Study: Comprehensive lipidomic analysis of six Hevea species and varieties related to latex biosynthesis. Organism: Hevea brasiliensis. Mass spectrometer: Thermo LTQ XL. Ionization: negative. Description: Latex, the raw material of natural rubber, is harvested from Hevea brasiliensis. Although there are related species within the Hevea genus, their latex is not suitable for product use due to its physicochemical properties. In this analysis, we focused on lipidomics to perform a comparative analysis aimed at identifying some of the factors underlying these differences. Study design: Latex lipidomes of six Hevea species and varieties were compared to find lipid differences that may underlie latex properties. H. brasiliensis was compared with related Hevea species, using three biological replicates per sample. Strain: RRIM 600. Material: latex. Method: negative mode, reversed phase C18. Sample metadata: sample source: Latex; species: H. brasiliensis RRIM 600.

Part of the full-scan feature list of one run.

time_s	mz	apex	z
969	715.2	2.8e3	-
973	369.3	1.7e3	-
978	791.2	1.9e3	-
980	713.2	2.3e4	-
983	758.5	4.8e3	-
983	723.5	4.1e3	-
983	1262.7	2.5e3	-
983	748.5	2.2e3	-
983	735.2	1.8e3	-
986	880.4	2.3e3	-
986	712.5	1.9e3	-
988	791.5	1.0e4	1
992	543.1	5.6e3	-
993	642.1	3.0e3	-
993	1146.0	2.9e3	-
993	1135.7	2.8e3	-
995	1119.7	4.1e3	-
996	502.1	5.2e3	-
1005	1163.1	2.4e3	-
1008	669.4	5.7e3	-
1013	695.5	6.1e4	1
1013	763.5	9.0e3	1
1013	780.4	6.5e3	1
1013	754.4	3.1e3	-
1013	250.1	2.6e3	-
1017	485.3	4.1e3	-
1017	383.4	8.2e3	-
1017	1129.3	7.8e3	-
1019	517.1	2.7e3	-
1022	758.5	3.3e3	-
1030	585.3	1.6e4	1
1034	713.2	2.1e4	-
1034	767.5	5.9e3	-
1034	806.2	2.1e3	-
1040	1254.8	1.0e4	1
1040	915.6	7.8e3	1
1040	1227.7	7.3e3	1
1040	1191.8	5.4e3	-
1040	725.5	4.1e3	-
1040	645.5	2.5e3	-
1042	961.6	6.2e3	1
1046	793.5	7.4e3	1
1046	1122.3	2.7e3	-
1046	791.2	2.5e3	-
1046	1190.6	1.7e3	-
1052	642.1	2.8e3	-
1055	250.1	2.5e3	-
1059	671.5	2.7e4	1
1059	881.2	3.8e3	-
1063	739.4	4.5e3	-
1063	807.4	2.1e3	-
1067	786.6	1.6e4	1
1067	776.5	1.1e4	1
1067	740.6	8.7e3	-
1067	803.6	7.6e3	1
1067	833.5	5.7e3	-
1067	795.5	5.0e3	-
1071	698.5	4.5e4	1
1071	765.5	1.8e4	1
1071	782.5	8.9e3	-
1071	755.4	6.8e3	1
1071	760.5	5.1e3	-
1076	781.4	2.5e3	-
1080	1262.7	2.4e3	-
1084	249.1	1.3e4	1
1084	485.3	4.2e3	-
1103	1129.3	7.6e3	-
1103	791.2	2.5e3	-
1106	425.1	4.6e3	-
1109	249.1	1.5e4	-
1109	795.6	9.8e3	1
1109	1173.8	8.6e3	1
1109	642.1	3.1e3	-
1117	673.5	2.4e4	1
1121	741.5	4.2e3	-
1121	1146.0	2.5e3	-
1125	1175.8	6.8e4	1
1125	1221.8	5.5e4	1
1125	1238.8	2.3e4	1
1125	1211.8	2.0e4	1
1125	989.6	7.9e3	1
1125	757.4	3.3e3	-
1133	835.5	5.9e3	-
1133	758.4	4.8e3	-
1133	783.5	3.2e3	-
1138	699.5	1.1e5	1
1138	767.5	1.7e4	1
1138	784.5	8.2e3	1
1138	762.5	7.0e3	-
1138	543.1	5.9e3	-
1138	797.5	5.2e3	-
1142	819.4	4.5e3	-
1146	270.5	1.2e3	-
1149	517.1	3.0e3	-
1151	814.6	4.8e3	-
1151	250.2	2.9e3	-
1158	791.2	2.5e3	-
1165	1262.7	2.2e3	-
1168	642.1	2.6e3	-
1173	715.2	2.7e3	-
1178	991.7	8.9e3	-
1178	233.2	7.1e3	-
1182	249.1	1.8e4	-
1192	837.5	2.9e3	-
1194	701.5	6.7e4	1
1194	860.6	4.3e3	-
1197	769.5	9.6e3	1
1197	764.5	4.8e3	-
1197	759.5	4.5e3	-
1201	786.5	6.4e3	1
1201	799.5	2.8e3	-
1201	695.5	2.0e3	-
1216	517.1	2.7e3	-
1216	993.7	6.6e3	1
1226	1146.0	3.0e3	-
1231	805.2	8.5e3	-
1235	250.1	2.6e3	-
1237	233.2	8.2e3	-
1237	485.3	4.5e3	-
1240	502.1	5.1e3	-
1245	685.2	3.4e3	-
1245	729.2	2.4e3	-
1251	501.1	1.4e4	-
1251	695.5	5.0e3	-
1251	1001.3	3.1e3	-
1255	641.1	7.3e3	-
1258	233.2	5.8e3	-
1262	882.2	4.1e3	-
1269	888.7	1.9e4	1
1269	878.6	1.2e4	1
1269	905.7	7.4e3	1
1269	842.7	6.5e3	-
1269	956.7	3.0e3	-
1273	697.5	2.4e3	-
1273	638.2	2.2e3	-
1279	881.2	6.8e3	-
1280	1146.0	2.4e3	-
1287	789.2	2.4e4	1
1287	737.6	4.0e3	-
1295	870.7	4.9e3	-
1297	700.6	3.7e3	-
1297	642.1	2.7e3	-
1301	249.1	1.7e4	-
1302	902.7	6.0e3	1
1302	715.2	3.2e3	-
1302	922.7	3.2e3	-
1302	1262.7	2.4e3	-
1304	637.1	5.6e3	-
1317	250.1	2.8e3	-
1318	697.5	3.1e3	-
1319	305.1	2.1e3	-
1324	790.2	1.5e4	-
1327	485.3	4.5e3	-
1331	704.6	4.7e3	-
1335	882.7	5.0e3	-
1335	916.7	4.2e3	-
1335	638.2	2.7e3	-
1335	729.2	2.5e3	-
1335	225.8	1.4e3	-
1339	517.1	3.4e3	-
1339	1001.3	2.6e3	-
1344	924.7	2.8e4	1
1344	941.7	1.1e4	1
1344	914.7	7.1e3	-
1344	543.1	4.3e3	-
1356	715.2	2.8e3	-
1358	266.9	1.2e3	-
1360	881.7	6.7e3	-
1360	503.1	2.0e3	-
1363	718.6	2.0e4	1
1363	745.6	2.0e4	-
1363	728.6	1.9e4	1
1363	682.6	1.7e4	-
1363	425.1	4.3e3	-
1367	237.6	1.5e3	-
1375	642.1	2.7e3	-
1379	883.7	1.1e5	1
1379	873.6	3.7e4	1
1379	900.7	1.7e4	1
1383	697.4	2.6e3	-
1387	249.1	1.6e4	-
1391	926.7	3.2e4	1
1391	943.7	1.6e4	1
1391	1053.8	1.1e4	1
1391	916.7	1.0e4	1
1395	789.2	2.7e4	-
1395	732.6	7.6e3	-
1395	882.2	6.4e3	-
1395	759.6	6.0e3	-
1395	696.7	4.7e3	-
1400	742.6	5.4e3	-
1400	857.7	5.2e3	-
1403	1146.0	2.7e3	-
1410	485.3	5.9e3	-
1418	859.7	5.0e4	-
1418	849.6	2.3e4	1
1418	861.7	9.3e3	-
1418	1004.8	3.9e3	-
1418	1262.7	2.7e3	-
1422	1029.8	8.3e3	-
1422	926.7	5.8e3	-
1426	885.7	1.5e5	1
1426	875.7	4.4e4	1
1426	902.7	1.5e4	1
1431	1055.8	2.7e4	1
1435	501.1	1.2e4	-
1439	928.7	5.6e4	1
1439	945.7	2.5e4	1
1439	918.7	1.4e4	1
1439	543.1	5.3e3	-
1443	1252.9	4.5e3	-
1443	1001.3	3.1e3	-
1443	1106.1	3.0e3	-
1447	219.9	3.1e3	-
1453	638.2	2.5e3	-
1460	249.1	1.9e4	-
1460	873.7	4.9e3	-
1464	1031.8	1.3e4	1
1464	715.2	3.3e3	-
1468	233.2	7.4e3	-
1468	1122.3	3.1e3	-
1473	887.7	2.2e5	1
1473	1057.8	2.7e4	1
1473	904.7	1.9e4	-
1477	877.7	6.5e4	1
1481	485.3	6.0e3	-
1481	425.1	4.3e3	-
1489	543.1	4.4e3	-
1504	1033.8	1.1e4	1
1504	1253.9	6.2e3	-
1508	925.2	3.6e3	-
1508	852.2	2.1e3	-
1512	1059.8	2.3e4	1
1512	883.2	2.2e3	-
1516	715.2	3.2e3	-
1516	697.4	1.5e3	-
1519	1255.9	6.9e3	-
1527	1089.8	6.4e3	-
1531	1077.3	2.6e3	-
1531	207.9	1.2e3	-
1547	1061.8	1.1e4	1
1547	1129.3	7.7e3	-
1565	1091.8	1.0e4	1
1565	638.2	3.4e3	-
1570	1146.0	2.5e3	-
1573	686.2	2.8e3	-
1576	1257.9	7.5e3	-
1576	502.1	4.3e3	1
1580	631.0	2.6e3	-
1588	208.9	1.4e3	-
1592	729.2	2.9e3	-
1600	1093.9	7.9e3	1
1600	1262.7	2.5e3	-
1601	249.1	1.7e4	1
1601	501.1	1.1e4	-
1606	807.2	2.7e3	-
1610	1106.1	3.1e3	-
1618	642.2	1.9e3	-
1626	425.1	4.4e3	-
1639	807.2	3.2e3	-
1639	792.2	3.0e3	-
1643	944.2	2.5e3	-
1647	880.4	1.9e3	-
1659	485.3	8.8e3	-
1659	233.2	5.4e3	-
1667	249.1	1.5e4	1
1667	1516.1	6.4e3	-
1672	503.1	3.6e3	-
1676	486.3	4.0e3	-
1676	1322.0	3.7e3	-
1680	1518.1	9.1e3	1
1680	1510.1	4.1e3	-
1684	580.9	2.7e3	-
1688	789.2	3.0e4	-
1696	1520.1	6.7e3	1
1696	1511.1	3.8e3	-
1699	791.2	5.3e3	-
1699	697.2	2.2e3	-
1706	926.2	4.3e3	-
1714	806.2	1.0e4	-
1714	485.3	1.0e4	-
1714	501.1	9.2e3	-
1714	1146.0	2.4e3	-
1714	686.2	2.2e3	-
1722	789.2	3.1e4	1
1722	1003.3	2.7e3	-
1726	593.2	1.5e4	-
1726	1064.3	2.3e3	-
1730	249.1	1.4e4	-
1730	681.0	2.0e3	-
1735	881.2	1.7e4	-
1743	715.2	4.3e3	-
1743	581.0	3.3e3	-
1743	250.2	2.6e3	-
1747	233.2	7.0e3	-
1747	261.9	4.9e3	-
1747	517.1	4.1e3	-
1747	226.9	3.9e3	-
1747	295.0	2.2e3	-
1751	880.4	2.2e3	-
1755	882.2	1.0e4	-
1755	807.2	3.4e3	-
1760	1093.3	3.3e3	-
1764	263.9	3.2e3	-
1768	714.2	1.7e4	-
1768	805.2	1.6e4	-
1768	485.3	1.2e4	1
1772	1077.3	5.7e3	1
1772	305.1	1.9e3	-
1784	944.2	3.9e3	-
1784	226.9	3.8e3	-
1784	503.1	2.8e3	-
1789	1001.3	9.1e3	-
1789	631.0	3.0e3	-
1789	686.2	3.0e3	-
1793	789.2	3.0e4	-
1796	713.2	3.0e4	-
1796	806.2	9.7e3	1
1796	883.2	4.1e3	-
1796	1345.0	2.1e3	-
1796	1093.3	2.0e3	-
1799	685.2	5.5e3	-
1799	715.2	5.5e3	-
1802	249.1	1.8e4	-
1802	1002.3	6.6e3	-
1810	594.2	7.1e3	-
1810	925.2	6.8e3	-
1814	485.3	9.9e3	-
1814	927.2	2.3e3	-
1818	263.9	3.4e3	-
1822	789.2	2.5e4	-
1833	729.2	2.2e3	-
1836	637.1	7.1e3	-
1836	219.8	2.0e3	-
1839	261.9	3.3e3	-
1839	1262.7	2.3e3	-
1847	638.2	2.7e3	-
1851	249.1	1.2e4	-
1860	594.2	5.8e3	-
1864	501.1	1.4e4	-
1879	452.9	2.1e3	-
1882	249.0	7.1e3	-
1882	384.9	3.2e3	-
1885	316.9	7.0e3	-
1885	333.9	2.0e3	-
1890	425.1	2.8e3	-
1895	1262.7	2.2e3	-
1895	249.1	1.4e4	-
1895	452.9	1.8e3	-
1899	1122.3	3.2e3	-
1902	425.1	3.6e3	-
1903	699.5	3.4e3	-
1904	233.2	6.9e3	-
1904	250.1	2.4e3	-
1906	637.1	2.0e3	-
1907	242.9	1.8e3	-
1911	543.1	5.1e3	-
1911	642.1	3.3e3	-
1911	1106.1	3.1e3	-
1917	425.1	2.6e3	-
1917	249.1	1.3e4	-
1917	502.1	3.1e3	-
1917	1262.7	2.2e3	-
1918	1146.0	2.7e3	-
1924	425.1	2.8e3	-
1925	1106.1	3.0e3	-
1927	249.1	1.2e4	1
1927	544.1	2.3e3	-
1934	1262.7	2.1e3	-
1935	310.9	1.8e3	-
1939	880.4	2.3e3	-
1940	699.5	3.0e3	-
1946	425.1	2.1e3	-
1946	249.1	1.5e4	-
1946	233.2	6.1e3	-
1946	242.9	3.6e3	-
1948	1306.2	2.5e3	-
1948	310.9	2.0e3	-
1950	214.9	2.4e3	-
1950	1262.7	2.3e3	-
1956	641.1	1.0e4	-
1963	543.1	6.8e3	-
1964	249.1	1.4e4	-
1967	1163.0	1.7e3	-
1968	242.9	3.5e3	-
1968	1146.0	2.3e3	-
1968	1305.2	1.8e3	-
1971	249.1	1.5e4	-
1971	1262.7	2.2e3	-
1972	501.1	5.1e3	-
1973	543.1	6.9e3	-
1981	880.4	2.2e3	-
1984	304.9	1.1e4	-
1984	434.9	2.8e3	-
1984	321.9	2.1e3	-
1996	250.1	3.1e3	-
2002	250.1	2.8e3	-
2002	1190.6	2.2e3	-
2006	249.1	1.4e4	-
2006	233.2	6.4e3	-
